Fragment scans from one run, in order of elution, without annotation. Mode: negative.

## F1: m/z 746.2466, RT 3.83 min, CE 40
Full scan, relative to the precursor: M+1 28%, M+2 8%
61.987 <12>, 135.181 <4>, 159.111 <4>, 257.305 <5>, 301.784 <6>, 311.295 <100>, 311.334 <6>, 574.618 <5>, 636.277 <84>, 733.322 <4>

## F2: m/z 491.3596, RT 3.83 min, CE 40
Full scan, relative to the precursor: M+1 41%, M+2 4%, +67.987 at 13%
61.892 <33>, 75.639 <38>, 126.478 <32>, 161.979 <33>, 193.633 <39>, 232.382 <33>, 301.785 <100>

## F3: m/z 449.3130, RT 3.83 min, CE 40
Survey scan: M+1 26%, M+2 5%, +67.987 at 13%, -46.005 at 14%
61.057 <39>, 70.955 <40>, 78.958 <52>, 83.056 <45>, 86.027 <44>, 152.995 <68>, 194.129 <40>, 253.218 <100>, 281.250 <69>, 301.767 <53>
301.801 <62>, 341.415 <39>

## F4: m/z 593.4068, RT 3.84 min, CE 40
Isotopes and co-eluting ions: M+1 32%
72.247 <87>, 101.174 <84>, 101.217 <86>, 216.560 <100>, 301.775 <92>

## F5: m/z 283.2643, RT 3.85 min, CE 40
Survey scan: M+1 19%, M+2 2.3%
283.188 <1>, 283.264 <100>

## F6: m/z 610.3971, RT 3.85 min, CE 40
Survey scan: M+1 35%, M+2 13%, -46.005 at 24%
53.912 <5>, 61.987 <100>, 122.860 <6>, 159.093 <5>, 252.754 <6>, 301.793 <12>, 532.895 <5>

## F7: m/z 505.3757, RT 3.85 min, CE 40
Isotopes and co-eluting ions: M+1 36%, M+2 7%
59.013 <100>, 301.767 <7>, 301.807 <7>, 445.355 <10>

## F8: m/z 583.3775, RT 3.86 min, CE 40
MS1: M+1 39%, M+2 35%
64.974 <52>, 67.019 <60>, 146.017 <54>, 177.122 <57>, 217.034 <62>, 234.967 <52>, 285.240 <52>, 301.788 <100>, 520.443 <51>

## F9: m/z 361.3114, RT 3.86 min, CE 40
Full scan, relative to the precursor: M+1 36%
109.957 <3>, 276.857 <3>, 308.206 <4>, 361.311 <100>

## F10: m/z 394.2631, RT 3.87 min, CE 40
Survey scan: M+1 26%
59.013 <21>, 61.987 <100>, 94.986 <18>, 191.229 <17>, 301.790 <98>

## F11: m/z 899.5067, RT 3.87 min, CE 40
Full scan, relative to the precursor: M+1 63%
78.958 <100>, 152.995 <19>, 171.006 <29>, 181.966 <14>, 253.219 <23>, 279.235 <38>, 301.795 <20>, 899.515 <21>

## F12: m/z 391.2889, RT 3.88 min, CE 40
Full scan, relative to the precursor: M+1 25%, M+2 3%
59.013 <100>, 301.808 <5>

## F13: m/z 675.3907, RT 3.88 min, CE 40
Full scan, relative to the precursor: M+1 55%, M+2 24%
61.987 <100>, 77.632 <6>, 109.434 <5>, 117.502 <4>, 161.764 <4>, 301.780 <5>

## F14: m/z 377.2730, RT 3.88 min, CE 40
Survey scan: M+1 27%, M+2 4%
51.177 <19>, 66.545 <21>, 89.728 <19>, 91.904 <22>, 117.244 <22>, 172.432 <25>, 266.485 <26>, 301.781 <100>

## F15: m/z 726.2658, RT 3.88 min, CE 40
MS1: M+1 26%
68.995 <20>, 112.985 <21>, 118.992 <100>, 162.982 <40>, 241.266 <9>, 276.944 <9>, 301.787 <34>, 548.424 <9>, 590.085 <9>, 716.400 <9>

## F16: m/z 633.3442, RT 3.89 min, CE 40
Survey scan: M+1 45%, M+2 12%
61.987 <100>, 147.866 <6>, 265.759 <6>, 301.797 <11>, 344.043 <7>, 558.981 <7>, 577.429 <7>

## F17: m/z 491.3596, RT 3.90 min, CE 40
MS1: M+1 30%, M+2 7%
100.061 <46>, 213.154 <45>, 301.797 <100>, 303.708 <45>

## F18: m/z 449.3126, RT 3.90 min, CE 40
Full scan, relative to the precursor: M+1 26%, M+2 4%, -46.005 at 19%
61.219 <19>, 71.234 <21>, 72.268 <21>, 123.249 <24>, 147.721 <21>, 166.835 <19>, 210.925 <21>, 301.780 <100>, 342.436 <21>

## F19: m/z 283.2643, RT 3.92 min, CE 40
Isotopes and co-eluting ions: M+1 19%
70.814 <1>, 283.264 <100>

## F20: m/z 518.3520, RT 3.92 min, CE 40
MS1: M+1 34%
54.983 <23>, 121.954 <92>, 285.191 <22>, 290.690 <21>, 301.793 <100>, 316.845 <18>, 367.359 <85>, 518.354 <79>

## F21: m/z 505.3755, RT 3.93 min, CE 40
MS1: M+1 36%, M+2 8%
59.013 <100>, 301.778 <11>, 301.819 <4>, 445.356 <8>

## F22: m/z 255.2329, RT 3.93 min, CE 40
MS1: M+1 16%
63.807 <1>, 255.233 <100>

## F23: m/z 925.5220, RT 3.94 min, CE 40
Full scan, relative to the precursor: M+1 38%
78.958 <100>, 119.000 <23>, 152.996 <33>, 171.006 <31>, 200.772 <19>, 301.796 <36>, 305.249 <25>, 621.020 <18>, 817.813 <27>, 925.533 <23>

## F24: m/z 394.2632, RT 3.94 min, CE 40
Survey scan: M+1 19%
56.452 <17>, 61.987 <100>, 66.529 <18>, 68.253 <18>, 107.569 <20>, 121.349 <20>, 171.546 <19>, 238.390 <18>, 301.797 <34>

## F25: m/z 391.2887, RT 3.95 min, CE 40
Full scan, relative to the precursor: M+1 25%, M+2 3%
59.013 <100>, 301.774 <4>

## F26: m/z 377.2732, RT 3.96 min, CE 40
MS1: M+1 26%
55.866 <28>, 107.573 <25>, 276.432 <25>, 301.779 <100>, 335.555 <34>, 340.039 <28>

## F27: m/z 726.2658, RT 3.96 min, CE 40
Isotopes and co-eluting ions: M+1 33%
54.944 <15>, 68.995 <32>, 112.985 <46>, 168.988 <100>, 212.979 <24>, 284.260 <62>, 301.806 <52>

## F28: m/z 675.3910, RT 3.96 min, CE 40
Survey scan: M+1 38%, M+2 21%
61.987 <100>, 145.088 <4>, 290.285 <4>, 301.798 <6>, 495.945 <5>

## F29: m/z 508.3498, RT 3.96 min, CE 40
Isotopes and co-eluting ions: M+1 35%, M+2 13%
61.987 <100>, 275.211 <15>, 286.076 <16>, 301.780 <57>

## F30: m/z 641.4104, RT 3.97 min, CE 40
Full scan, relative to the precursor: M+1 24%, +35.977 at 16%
61.987 <18>, 79.957 <22>, 96.959 <55>, 150.102 <22>, 253.220 <22>, 317.238 <19>, 641.413 <100>

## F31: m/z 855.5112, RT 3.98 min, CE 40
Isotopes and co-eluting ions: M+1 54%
78.958 <57>, 152.995 <19>, 208.917 <11>, 241.012 <14>, 253.217 <20>, 283.242 <12>, 301.777 <21>, 301.811 <15>, 317.248 <100>, 319.793 <10>
327.233 <51>, 855.504 <70>

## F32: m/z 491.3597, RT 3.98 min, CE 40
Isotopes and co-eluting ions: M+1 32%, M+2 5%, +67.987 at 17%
80.978 <26>, 158.993 <30>, 163.068 <27>, 215.997 <44>, 231.833 <30>, 301.784 <100>, 407.979 <39>

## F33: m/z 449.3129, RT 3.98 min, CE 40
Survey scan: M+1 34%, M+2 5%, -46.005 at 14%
65.460 <29>, 77.638 <27>, 104.127 <23>, 122.387 <27>, 139.498 <25>, 148.587 <24>, 301.783 <100>, 350.143 <25>

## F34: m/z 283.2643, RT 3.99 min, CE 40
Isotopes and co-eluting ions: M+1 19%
283.192 <1>, 283.264 <100>

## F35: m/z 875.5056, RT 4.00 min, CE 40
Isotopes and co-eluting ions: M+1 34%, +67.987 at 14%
99.021 <19>, 255.232 <100>, 327.233 <29>, 375.771 <22>, 409.401 <21>, 793.503 <69>

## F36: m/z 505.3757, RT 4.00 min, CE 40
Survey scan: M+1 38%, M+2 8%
59.013 <100>, 301.796 <13>, 445.355 <10>

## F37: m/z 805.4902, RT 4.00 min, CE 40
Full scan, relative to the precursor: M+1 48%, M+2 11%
78.958 <61>, 88.887 <21>, 98.026 <23>, 152.994 <23>, 241.013 <40>, 253.216 <31>, 301.812 <52>, 378.442 <22>, 586.365 <25>, 805.492 <100>

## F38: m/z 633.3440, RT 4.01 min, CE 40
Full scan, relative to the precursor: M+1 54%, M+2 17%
61.987 <100>, 93.871 <5>, 128.831 <5>, 301.783 <8>, 512.722 <6>

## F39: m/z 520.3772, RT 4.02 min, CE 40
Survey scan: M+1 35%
54.000 <10>, 78.958 <88>, 126.002 <10>, 140.011 <15>, 196.038 <18>, 301.786 <14>, 301.824 <9>, 323.333 <22>, 505.260 <12>, 520.376 <100>

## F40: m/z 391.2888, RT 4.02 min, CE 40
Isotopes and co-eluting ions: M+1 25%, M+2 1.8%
59.013 <100>, 301.778 <5>

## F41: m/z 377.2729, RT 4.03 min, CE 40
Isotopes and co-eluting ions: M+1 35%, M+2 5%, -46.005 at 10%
131.086 <21>, 165.096 <20>, 198.078 <24>, 301.769 <74>, 301.812 <100>

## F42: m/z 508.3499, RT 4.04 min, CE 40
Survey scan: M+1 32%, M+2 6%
58.015 <10>, 59.013 <16>, 61.987 <100>, 94.998 <13>, 191.149 <13>, 301.789 <22>, 404.481 <12>

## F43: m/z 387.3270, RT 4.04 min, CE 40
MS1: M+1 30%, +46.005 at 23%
59.013 <7>, 77.034 <2>, 109.965 <2>, 301.802 <3>, 321.110 <3>, 387.327 <100>

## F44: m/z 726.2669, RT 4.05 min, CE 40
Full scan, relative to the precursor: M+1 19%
120.950 <19>, 218.986 <29>, 284.259 <100>, 301.791 <98>

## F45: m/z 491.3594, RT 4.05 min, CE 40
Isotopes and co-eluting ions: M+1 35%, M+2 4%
189.162 <46>, 190.940 <54>, 301.772 <100>, 301.806 <82>, 393.269 <53>

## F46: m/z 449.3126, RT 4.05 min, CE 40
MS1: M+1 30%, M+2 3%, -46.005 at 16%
77.081 <29>, 117.891 <27>, 223.767 <27>, 301.772 <100>, 301.815 <54>

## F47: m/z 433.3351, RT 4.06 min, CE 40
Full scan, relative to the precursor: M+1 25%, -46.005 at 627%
59.013 <100>, 118.991 <11>, 124.865 <11>, 301.790 <20>, 309.032 <11>

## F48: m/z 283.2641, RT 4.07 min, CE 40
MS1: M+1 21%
283.264 <100>

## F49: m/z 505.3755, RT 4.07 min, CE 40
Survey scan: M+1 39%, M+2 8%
59.013 <100>, 301.788 <11>, 445.353 <9>

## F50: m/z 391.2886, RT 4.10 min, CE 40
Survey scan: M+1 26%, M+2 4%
59.013 <100>, 301.770 <5>, 301.812 <5>

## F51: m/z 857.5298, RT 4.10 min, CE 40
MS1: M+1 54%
71.878 <14>, 78.958 <44>, 84.107 <13>, 187.791 <13>, 279.234 <19>, 283.244 <16>, 301.800 <18>, 319.264 <100>, 327.233 <56>, 420.421 <13>
611.304 <16>, 650.711 <15>, 843.581 <14>, 857.527 <53>

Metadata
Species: Homo sapiens
Acquired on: Thermo Q Exactive HF hybrid Orbitrap
Time: 4 days
Strain: A549
Material: A549 cells
Treatment: mock infection (DMEM only)
Data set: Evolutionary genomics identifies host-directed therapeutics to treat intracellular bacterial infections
